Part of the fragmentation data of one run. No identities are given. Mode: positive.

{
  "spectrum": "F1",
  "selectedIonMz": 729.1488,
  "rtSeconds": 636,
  "mz": [727.4728, 726.8431, 726.1804, 725.8286, 725.4950, 725.1511, 707.8228, 707.4849, 707.1505, 706.8210, 706.4847, 706.1505, 705.7949, 687.4419, 686.4431, 685.4359, 685.3189, 447.3070],
  "intensity": [26, 5, 6, 17, 14, 7, 4, 8, 44, 31, 68, 54, 6, 12, 47, 100, 4, 4]
}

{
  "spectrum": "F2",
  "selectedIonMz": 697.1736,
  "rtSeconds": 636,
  "mz": [679.4607, 525.3483, 505.3327, 496.3282, 467.3098, 447.2964, 438.2840, 409.2685, 389.2485, 380.2416, 351.2246, 305.8727, 267.1754, 247.8304, 233.1733, 117.0898, 99.0806, 87.0426],
  "intensity": [59, 56, 55, 50, 81, 77, 50, 75, 55, 53, 60, 57, 88, 100, 73, 83, 81, 52]
}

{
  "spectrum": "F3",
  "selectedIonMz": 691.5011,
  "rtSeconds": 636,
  "mz": [689.4453, 687.7961, 687.4801, 505.3330, 273.1915, 262.1953, 233.1715, 215.1540, 195.1515, 186.1157, 175.1282, 166.1261, 157.1194, 137.1003, 117.0897, 108.0870, 101.0947, 87.0435],
  "intensity": [84, 100, 37, 38, 33, 33, 37, 40, 36, 32, 47, 66, 36, 35, 96, 32, 51, 69]
}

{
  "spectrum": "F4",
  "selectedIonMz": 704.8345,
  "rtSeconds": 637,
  "mz": [704.8353, 699.1579, 679.4585, 621.4230, 563.3790, 447.2922, 438.2871, 409.2677, 389.2506, 365.1348, 325.2231, 305.8707, 267.1773, 247.8317, 186.1221, 175.1313, 117.0905, 99.0783],
  "intensity": [100, 23, 29, 29, 23, 33, 25, 23, 27, 37, 26, 25, 31, 25, 24, 31, 30, 28]
}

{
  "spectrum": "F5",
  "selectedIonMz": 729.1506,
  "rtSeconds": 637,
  "mz": [727.4744, 726.4963, 725.8148, 725.4948, 725.1757, 707.4868, 707.1512, 706.8202, 706.4833, 706.1520, 705.4692, 687.4518, 686.4384, 685.4372, 685.3298, 409.2753, 186.1248, 117.0893],
  "intensity": [39, 5, 15, 10, 6, 18, 38, 55, 100, 84, 6, 8, 40, 94, 4, 4, 5, 6]
}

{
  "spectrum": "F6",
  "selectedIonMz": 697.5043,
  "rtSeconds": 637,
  "mz": [679.4508, 621.4196, 563.3777, 525.3525, 505.3354, 496.3297, 467.8093, 467.3108, 447.2912, 438.2853, 409.2704, 389.2491, 380.2491, 267.1777, 247.8306, 233.1741, 117.0901, 115.0764],
  "intensity": [42, 54, 54, 42, 57, 74, 44, 45, 100, 83, 55, 48, 50, 43, 87, 43, 73, 48]
}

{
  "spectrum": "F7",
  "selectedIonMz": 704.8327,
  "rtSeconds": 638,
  "mz": [704.8336, 679.4593, 621.4209, 563.3748, 525.3549, 505.3389, 496.3311, 467.3089, 447.2942, 438.2891, 380.2451, 365.1353, 305.8709, 267.1780, 186.1242, 175.1317, 117.0887, 99.0788],
  "intensity": [100, 36, 25, 22, 25, 30, 25, 27, 35, 22, 27, 30, 32, 25, 27, 25, 32, 33]
}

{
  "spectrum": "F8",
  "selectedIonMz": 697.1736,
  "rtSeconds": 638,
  "mz": [679.4638, 621.4261, 563.3728, 525.3493, 496.3311, 467.3061, 447.2952, 438.7908, 438.2862, 409.2633, 389.2484, 267.1760, 247.8285, 215.1441, 186.1225, 117.0902, 99.0798, 81.0293],
  "intensity": [50, 54, 37, 41, 56, 44, 70, 41, 63, 45, 100, 47, 80, 50, 52, 40, 61, 48]
}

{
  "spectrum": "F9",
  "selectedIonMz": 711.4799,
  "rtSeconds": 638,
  "mz": [711.4778, 709.4771, 708.8113, 708.4852, 708.1636, 707.8224, 707.4816, 707.1550, 706.8058, 706.4679, 686.7981, 682.4724, 389.2644, 367.1471, 366.1353, 365.1341, 337.0928, 87.0413],
  "intensity": [29, 5, 12, 17, 30, 100, 80, 20, 6, 9, 12, 5, 5, 9, 38, 26, 7, 7]
}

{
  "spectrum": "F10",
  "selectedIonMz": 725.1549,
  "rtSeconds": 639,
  "mz": [725.1544, 723.5845, 723.4884, 722.5120, 721.5005, 707.1594, 706.8204, 706.4791, 706.3091, 706.2657, 706.1436, 686.4426, 685.4341, 685.3523, 583.3917, 337.1017, 247.8311, 87.0465],
  "intensity": [25, 6, 11, 11, 9, 15, 55, 67, 6, 7, 47, 42, 100, 6, 6, 10, 6, 6]
}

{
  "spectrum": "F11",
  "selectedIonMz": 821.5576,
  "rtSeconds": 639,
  "mz": [821.5548, 819.8995, 818.8983, 818.5605, 818.1982, 817.8965, 817.6112, 803.8850, 803.5573, 803.2217, 803.1454, 802.8884, 706.8116, 706.4911, 337.1062, 334.8867, 117.0869, 87.0422],
  "intensity": [100, 31, 7, 8, 7, 7, 10, 7, 29, 33, 8, 35, 7, 19, 10, 8, 7, 27]
}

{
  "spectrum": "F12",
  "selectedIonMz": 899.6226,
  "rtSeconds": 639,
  "mz": [899.6264, 897.9767, 897.7238, 896.5983, 895.6895, 895.6496, 895.5276, 815.5419, 803.2339, 737.4980, 719.4911, 641.4276, 560.5263, 559.5253, 505.3382, 186.1189, 175.1357, 157.1213],
  "intensity": [100, 26, 10, 8, 9, 15, 9, 9, 8, 11, 10, 8, 9, 18, 8, 10, 11, 19]
}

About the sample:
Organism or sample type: Homo sapiens
Instrument: maXis
Preparation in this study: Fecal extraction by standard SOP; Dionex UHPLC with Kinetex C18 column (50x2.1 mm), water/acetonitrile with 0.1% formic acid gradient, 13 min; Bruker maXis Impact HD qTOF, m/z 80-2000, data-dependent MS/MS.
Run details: material: feces
Study: Danone fermentation study
Repository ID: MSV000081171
